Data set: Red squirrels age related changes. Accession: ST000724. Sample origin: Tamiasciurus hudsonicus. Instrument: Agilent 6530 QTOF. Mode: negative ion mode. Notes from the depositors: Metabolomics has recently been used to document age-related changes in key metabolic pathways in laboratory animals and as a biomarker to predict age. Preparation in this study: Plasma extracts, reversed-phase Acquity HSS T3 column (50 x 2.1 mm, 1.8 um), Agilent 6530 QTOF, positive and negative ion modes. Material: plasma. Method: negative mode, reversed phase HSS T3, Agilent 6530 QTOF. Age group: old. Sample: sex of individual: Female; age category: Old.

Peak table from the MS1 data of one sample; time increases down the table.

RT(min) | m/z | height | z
7.90 | 172.097 | 3.6e3 | -
7.90 | 211.058 | 2.4e3 | -
7.91 | 242.945 | 1.5e3 | -
7.92 | 336.108 | 3.2e3 | -
7.94 | 207.836 | 2.4e3 | -
7.95 | 224.056 | 6.3e3 | -
8.04 | 515.755 | 2.6e3 | 2
8.06 | 399.118 | 1.9e3 | -
8.07 | 345.113 | 1.6e3 | -
8.08 | 196.025 | 5.9e3 | -
8.08 | 197.023 | 1.5e3 | -
8.11 | 343.140 | 1.9e3 | -
8.13 | 174.956 | 5.8e3 | 1
8.30 | 242.944 | 1.4e3 | -
8.30 | 205.839 | 2.6e3 | -
8.30 | 255.088 | 1.7e3 | -
8.35 | 178.977 | 2.5e3 | -
8.35 | 220.133 | 2.4e3 | -
8.35 | 303.109 | 6.3e3 | 1
8.36 | 175.022 | 1.5e3 | -
8.38 | 222.001 | 2.3e3 | -
8.38 | 575.198 | 1.9e3 | -
8.40 | 202.108 | 5.1e3 | -
8.40 | 297.038 | 5.6e3 | 1
8.40 | 205.011 | 1.8e3 | -
8.41 | 194.983 | 2.6e3 | -
8.42 | 426.190 | 7.9e3 | 1
8.42 | 368.164 | 1.6e3 | 1
8.45 | 195.063 | 7.1e3 | -
8.45 | 145.086 | 2.2e3 | 1
8.51 | 179.038 | 3.1e3 | 1
8.55 | 608.785 | 4.5e3 | 2
8.55 | 609.285 | 2.8e3 | 2
8.55 | 180.973 | 1.8e3 | -
8.55 | 171.066 | 4.4e3 | 1
8.58 | 488.227 | 8.2e3 | 1
8.58 | 456.201 | 7.9e3 | 1
8.59 | 478.198 | 1.9e3 | -
8.60 | 481.110 | 3.8e3 | 1
8.60 | 471.076 | 2.2e3 | 1
